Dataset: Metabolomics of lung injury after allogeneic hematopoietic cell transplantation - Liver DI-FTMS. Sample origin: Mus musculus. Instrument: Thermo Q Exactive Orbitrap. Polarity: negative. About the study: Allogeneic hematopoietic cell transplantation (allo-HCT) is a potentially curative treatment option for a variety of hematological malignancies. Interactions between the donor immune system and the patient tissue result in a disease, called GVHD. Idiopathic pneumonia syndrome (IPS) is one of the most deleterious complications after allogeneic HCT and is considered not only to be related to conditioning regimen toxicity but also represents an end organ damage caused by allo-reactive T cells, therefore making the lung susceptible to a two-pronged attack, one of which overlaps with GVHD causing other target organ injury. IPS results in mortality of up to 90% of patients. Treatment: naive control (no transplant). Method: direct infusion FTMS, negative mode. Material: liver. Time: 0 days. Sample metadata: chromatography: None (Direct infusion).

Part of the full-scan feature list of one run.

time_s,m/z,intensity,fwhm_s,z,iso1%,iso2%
177,1004.826,8.3e4,199,-,-,-
177,1224.820,7.2e4,167,-,-,-
177,1524.802,7.2e4,205,-,-,-
177,1508.717,6.6e4,92,-,-,-
188,850.579,1.9e5,216,-,-,-
193,776.556,6.2e4,102,-,-,-
198,741.528,7.6e4,162,-,-,-
198,743.542,6.5e4,22,-,-,-
204,874.578,6.8e4,151,-,-,-
220,768.547,2.1e5,172,-,-,-
220,769.532,2.0e5,178,-,-,-
220,826.581,1.8e5,151,-,-,-
220,743.542,7.3e4,59,-,-,-
220,744.530,5.9e4,70,-,-,-
220,684.590,5.5e4,43,-,-,-
220,1410.699,4.8e4,43,-,-,-
225,921.749,1.3e5,113,-,-,-
225,907.785,8.8e4,102,-,-,-
225,924.759,7.7e4,86,-,-,-
225,774.550,6.2e4,102,-,-,-
225,1387.702,6.2e4,48,-,-,-
225,911.794,5.6e4,43,-,-,-
231,202.079,5.7e6,70,-,-,-
242,770.553,1.1e5,32,-,-,-
258,851.581,1.4e5,119,-,-,-
269,216.082,7.9e5,135,-,-,-
274,916.726,1.7e5,97,-,-,-
274,803.571,1.3e5,102,-,-,-
279,219.174,2.8e5,140,-,-,-
279,1339.813,2.4e5,108,-,-,-
279,890.710,2.0e5,38,-,-,-
279,770.536,1.6e5,38,-,-,-
279,921.751,1.5e5,54,-,-,-
279,906.773,1.2e5,124,-,-,-
279,1522.691,5.9e4,48,-,-,-
279,1322.703,5.8e4,48,-,-,-
285,173.442,8.1e4,108,-,-,-
285,1421.704,5.2e4,54,-,-,-
290,869.567,2.5e5,86,-,-,-
290,924.759,7.8e4,124,-,-,-
295,896.730,1.9e5,119,-,-,-
295,770.536,1.5e5,54,-,-,-
295,853.594,1.1e5,162,-,-,-
301,925.764,8.5e4,162,-,-,-
301,830.596,8.4e4,65,-,-,-
301,939.722,6.7e4,59,-,-,-
301,196.843,6.5e4,54,-,-,-
306,793.536,6.9e5,38,-,-,-
306,851.584,1.6e5,70,-,-,-
306,907.775,1.2e5,167,-,-,-
306,875.587,6.1e4,32,-,-,-
312,921.749,2.0e5,65,-,-,-
312,923.713,7.3e4,119,1,82,81
312,750.546,7.0e4,102,-,-,-
317,769.551,1.5e5,129,-,-,-
317,808.596,8.4e4,194,-,-,-
317,809.590,8.1e4,194,1,79,-
317,807.592,8.1e4,199,-,-,-
317,873.734,7.9e4,48,-,-,-
317,920.335,7.5e4,86,-,-,-
317,938.711,7.2e4,81,-,-,-
317,832.605,6.9e4,145,-,-,-
317,832.587,6.9e4,92,-,-,-
317,857.608,6.3e4,38,-,-,-
317,872.727,6.1e4,129,-,-,-
317,835.615,5.6e4,59,-,-,-
322,817.537,9.8e5,48,-,-,-
322,796.547,7.8e5,216,1,33,-
322,821.568,7.1e5,226,-,-,-
322,797.550,5.5e5,210,-,-,-
322,823.575,5.3e5,205,1,73,53
322,918.742,3.0e5,119,1,58,33
322,890.711,3.0e5,54,-,-,-
322,892.718,2.8e5,135,-,-,-
322,900.762,2.2e5,113,-,-,-
322,918.733,2.1e5,135,-,-,-
322,902.760,2.1e5,140,-,-,-
322,903.772,2.0e5,135,-,-,-
322,871.575,2.0e5,38,-,-,-
322,802.567,2.0e5,162,-,-,-
322,894.742,1.8e5,108,1,87,-
322,804.576,1.7e5,59,-,-,-
322,803.572,1.7e5,92,-,-,-
322,802.576,1.7e5,156,-,-,-
322,852.591,1.5e5,54,-,-,-
322,924.763,1.3e5,59,-,-,-
322,908.780,1.2e5,162,1,84,82
322,887.692,1.1e5,140,1,86,-
322,801.554,1.0e5,205,-,-,-
322,854.580,1.0e5,242,1,70,-
322,903.337,9.8e4,135,-,-,-
322,853.577,9.4e4,183,-,-,-
322,874.492,9.0e4,59,-,-,-
322,926.768,8.7e4,129,1,85,-
322,848.651,8.4e4,205,-,-,-
322,929.779,8.0e4,48,-,-,-
322,854.598,7.8e4,54,-,-,-
322,865.707,7.7e4,48,1,79,104
322,939.721,7.3e4,38,-,-,-
322,937.708,7.3e4,70,-,-,-
